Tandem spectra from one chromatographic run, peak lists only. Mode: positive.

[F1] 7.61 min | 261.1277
131.9604 (9%) / 132.9592 (9%) / 133.9755 (13%) / 153.9864 (12%) / 168.0351 (11%) / 172.9389 (9%) / 185.1019 (11%) / 186.9152 (9%) / 190.0054 (9%) / 196.1086 (12%) / 206.9977 (9%) / 240.9634 (9%) / 259.1393 (10%) / 261.1300 (100%)

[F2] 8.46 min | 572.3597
184.0926 (11%) / 185.1668 (11%) / 201.1230 (32%) / 229.1186 (27%) / 328.1912 (21%) / 342.1954 (12%) / 360.2165 (27%) / 361.2140 (15%) / 413.2748 (20%) / 441.2649 (27%) / 442.2500 (11%) / 442.2888 (10%) / 554.3608 (15%) / 572.3621 (100%)

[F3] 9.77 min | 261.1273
99.9488 (7%) / 151.0076 (6%) / 151.1495 (7%) / 178.0753 (7%) / 196.9150 (6%) / 214.0352 (7%) / 221.2168 (7%) / 222.0286 (5%) / 225.8739 (6%) / 227.9756 (6%) / 234.1139 (7%) / 241.2197 (5%) / 259.1275 (8%) / 261.1297 (100%)

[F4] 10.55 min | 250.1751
65.0877 (6%) / 165.0377 (5%) / 165.9646 (5%) / 167.9174 (8%) / 173.9375 (6%) / 177.9160 (5%) / 181.9499 (6%) / 190.9256 (6%) / 221.1574 (6%) / 226.9520 (11%) / 227.9454 (6%) / 248.2316 (6%) / 250.1763 (100%)

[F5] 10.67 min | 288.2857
100.0742 (30%) / 111.9745 (17%) / 113.0702 (22%) / 137.0920 (15%) / 183.8613 (16%) / 213.9943 (16%) / 224.8698 (25%) / 227.2608 (19%) / 245.1088 (16%) / 268.2640 (100%) / 269.2643 (23%) / 270.2717 (16%) / 284.7732 (15%) / 286.2755 (93%)

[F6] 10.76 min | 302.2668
98.0596 (7%) / 102.0551 (14%) / 113.0556 (5%) / 116.0718 (28%) / 118.0705 (6%) / 146.1340 (6%) / 158.1714 (6%) / 172.8632 (5%) / 224.2400 (8%) / 226.2511 (5%) / 261.9056 (6%) / 279.0126 (6%) / 285.2339 (5%) / 302.2663 (100%)

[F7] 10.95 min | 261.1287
120.0355 (7%) / 142.9891 (7%) / 150.1353 (7%) / 153.9861 (7%) / 174.0737 (8%) / 210.9418 (6%) / 213.2524 (7%) / 233.7693 (8%) / 235.2933 (7%) / 238.9250 (9%) / 242.0424 (9%) / 244.8871 (7%) / 258.8953 (8%) / 261.1308 (100%)

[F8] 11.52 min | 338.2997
115.0597 (6%) / 156.0107 (5%) / 199.1133 (6%) / 209.9921 (5%) / 231.2384 (5%) / 239.1644 (5%) / 248.0464 (5%) / 253.9016 (5%) / 306.8591 (6%) / 311.2047 (6%) / 321.8951 (5%) / 336.1876 (7%) / 336.7024 (5%) / 338.3029 (100%)

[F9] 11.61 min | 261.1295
69.0035 (5%) / 77.9864 (6%) / 107.0859 (6%) / 113.1442 (6%) / 116.8601 (5%) / 139.8650 (5%) / 180.0727 (6%) / 204.9780 (5%) / 206.0903 (11%) / 218.8428 (5%) / 235.0851 (17%) / 236.0759 (6%) / 259.1327 (10%) / 261.1306 (100%)

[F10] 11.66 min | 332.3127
88.0972 (5%) / 105.8538 (6%) / 167.8857 (6%) / 202.2180 (5%) / 217.0157 (5%) / 276.0054 (4%) / 284.2935 (25%) / 285.2983 (8%) / 290.8548 (4%) / 293.9588 (5%) / 311.8976 (4%) / 314.3044 (10%) / 315.1044 (4%) / 332.3156 (100%)

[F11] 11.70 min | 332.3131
88.1007 (4%) / 120.9576 (3%) / 141.1720 (4%) / 267.2207 (3%) / 269.2515 (4%) / 270.2841 (4%) / 284.2948 (14%) / 285.3008 (5%) / 285.9935 (3%) / 296.1633 (3%) / 314.2881 (4%) / 327.2450 (3%) / 330.3095 (4%) / 332.3145 (100%)

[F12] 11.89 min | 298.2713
96.0849 (4%) / 109.1020 (4%) / 137.1284 (4%) / 165.8981 (4%) / 167.1850 (4%) / 170.1031 (4%) / 189.1616 (4%) / 228.9505 (4%) / 251.1946 (5%) / 251.9523 (4%) / 252.2688 (100%) / 253.2739 (13%) / 267.0911 (5%) / 298.2734 (91%)

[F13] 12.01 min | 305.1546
55.9228 (7%) / 125.0459 (8%) / 128.9576 (7%) / 166.8660 (8%) / 184.0557 (9%) / 193.0853 (9%) / 221.9576 (7%) / 227.8797 (13%) / 245.9028 (9%) / 257.0963 (7%) / 263.9097 (8%) / 281.9994 (8%) / 287.1566 (8%) / 305.1591 (100%)

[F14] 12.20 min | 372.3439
129.0924 (16%) / 138.0491 (8%) / 154.0185 (6%) / 165.0990 (8%) / 226.2627 (5%) / 228.0746 (6%) / 239.1624 (7%) / 268.2558 (7%) / 270.2774 (11%) / 273.0337 (7%) / 281.0805 (6%) / 324.3962 (5%) / 370.2324 (7%) / 372.3444 (100%)

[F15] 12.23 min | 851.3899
217.8078 (5%) / 218.9284 (5%) / 303.1263 (14%) / 327.1229 (5%) / 363.9214 (6%) / 419.0190 (5%) / 437.1936 (100%) / 438.1960 (27%) / 439.2003 (13%) / 449.0142 (5%) / 558.8470 (5%) / 756.7364 (6%) / 788.6522 (5%) / 807.9818 (8%)

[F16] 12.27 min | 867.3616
223.2254 (3%) / 333.6821 (2%) / 351.8469 (3%) / 388.1646 (2%) / 428.4299 (2%) / 432.3940 (2%) / 438.1934 (3%) / 446.0082 (2%) / 452.8605 (2%) / 453.1668 (100%) / 454.1726 (43%) / 455.1670 (18%) / 459.5561 (2%) / 802.5472 (2%)

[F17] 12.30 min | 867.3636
311.2639 (2%) / 452.2713 (3%) / 453.1043 (2%) / 453.1667 (100%) / 453.2710 (3%) / 454.1704 (27%) / 455.1677 (10%) / 456.1596 (4%)

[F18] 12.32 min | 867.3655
237.2151 (2%) / 432.2987 (3%) / 452.2763 (3%) / 453.1669 (100%) / 454.1681 (32%) / 455.1658 (11%) / 456.1763 (4%)

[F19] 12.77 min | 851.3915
107.9900 (5%) / 155.9366 (5%) / 225.9605 (5%) / 319.1126 (7%) / 324.2530 (5%) / 436.8585 (5%) / 437.1922 (100%) / 438.1925 (25%) / 439.1903 (12%) / 440.9657 (6%) / 591.5275 (5%) / 759.6357 (7%) / 790.4700 (6%) / 807.9946 (9%)

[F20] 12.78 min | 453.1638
93.0673 (8%) / 114.0420 (7%) / 235.1780 (8%) / 239.1597 (7%) / 286.9339 (7%) / 307.1422 (7%) / 321.1677 (10%) / 358.7425 (8%) / 384.1480 (7%) / 410.7816 (7%) / 424.1810 (7%) / 426.8949 (8%) / 450.2386 (8%) / 453.1656 (100%)

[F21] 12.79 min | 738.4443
131.0931 (9%) / 159.1164 (10%) / 163.1130 (8%) / 179.9741 (11%) / 221.9783 (7%) / 321.1320 (8%) / 324.2530 (23%) / 435.2172 (7%) / 437.1914 (100%) / 438.1946 (50%) / 439.1835 (14%) / 458.7758 (12%) / 496.0068 (9%) / 616.9874 (7%)

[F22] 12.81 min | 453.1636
59.9151 (5%) / 144.9694 (6%) / 193.2485 (5%) / 236.1741 (5%) / 314.8288 (4%) / 333.9622 (4%) / 340.8022 (4%) / 364.3700 (5%) / 389.1928 (4%) / 414.9552 (4%) / 416.8182 (6%) / 419.3658 (5%) / 434.3582 (4%) / 453.1652 (100%)

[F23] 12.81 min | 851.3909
229.8307 (3%) / 303.1151 (4%) / 322.8892 (3%) / 327.2636 (3%) / 338.3339 (3%) / 392.8649 (3%) / 408.6786 (3%) / 431.2899 (3%) / 433.7859 (3%) / 436.3307 (3%) / 437.1922 (100%) / 438.1964 (55%) / 439.1996 (14%) / 807.9908 (3%)

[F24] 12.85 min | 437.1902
91.0583 (4%) / 151.1056 (4%) / 171.8494 (3%) / 304.1290 (4%) / 357.3604 (7%) / 380.3192 (7%) / 383.3099 (4%) / 401.1095 (4%) / 415.2473 (5%) / 421.3124 (4%) / 421.3673 (8%) / 435.3045 (4%) / 435.4582 (4%) / 437.1938 (100%)

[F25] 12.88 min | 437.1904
152.1005 (5%) / 157.0445 (6%) / 162.9047 (6%) / 218.0814 (5%) / 259.0916 (6%) / 264.2623 (6%) / 268.9126 (5%) / 303.1372 (6%) / 380.3203 (6%) / 381.9551 (5%) / 389.4051 (5%) / 420.0800 (5%) / 421.3601 (12%) / 437.1942 (100%)

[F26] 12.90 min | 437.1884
150.1114 (6%) / 234.7418 (5%) / 256.2003 (6%) / 265.2447 (6%) / 290.9465 (6%) / 303.8931 (5%) / 314.0454 (7%) / 336.3344 (10%) / 337.1118 (6%) / 367.9578 (6%) / 370.2329 (5%) / 380.3129 (11%) / 421.3570 (12%) / 437.1927 (100%)

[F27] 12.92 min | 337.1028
100.0542 (5%) / 122.0569 (5%) / 128.8942 (5%) / 200.9941 (8%) / 213.2235 (5%) / 239.1639 (4%) / 240.1486 (5%) / 257.0259 (5%) / 261.1554 (7%) / 291.0854 (7%) / 301.1510 (5%) / 315.8324 (6%) / 337.1038 (100%)

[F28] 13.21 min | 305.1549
177.8948 (6%) / 194.8638 (6%) / 215.0731 (6%) / 221.9546 (13%) / 232.0689 (7%) / 237.1478 (7%) / 241.1614 (6%) / 261.9925 (7%) / 281.7887 (8%) / 283.9277 (7%) / 285.2204 (8%) / 303.1364 (29%) / 303.2202 (7%) / 305.1577 (100%)

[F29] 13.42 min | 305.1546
125.0103 (9%) / 147.0739 (8%) / 222.8749 (7%) / 231.0636 (7%) / 250.9015 (9%) / 281.8458 (10%) / 303.1301 (5%) / 305.1586 (100%)

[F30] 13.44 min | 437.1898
166.0392 (5%) / 184.8875 (5%) / 220.9447 (5%) / 268.0559 (5%) / 303.1198 (5%) / 382.9008 (6%) / 384.4680 (5%) / 385.2880 (6%) / 417.5013 (5%) / 421.3449 (9%) / 422.3624 (7%) / 426.8785 (5%) / 435.1799 (7%) / 437.1937 (100%)

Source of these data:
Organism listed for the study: Microbial and fungal isolates from lichen
Instrument: maXis
Study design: Microbial isolates (bacteria, fungi, cyanobacteria) were cultured from a Peltigera hymenina lichen on different agar media and extracted for LC-MS/MS. The data were co-networked with lichen scrape spectra to assign molecules to producer microbes.
Material: agar culture extract
Title: Lichen isolates
Accession: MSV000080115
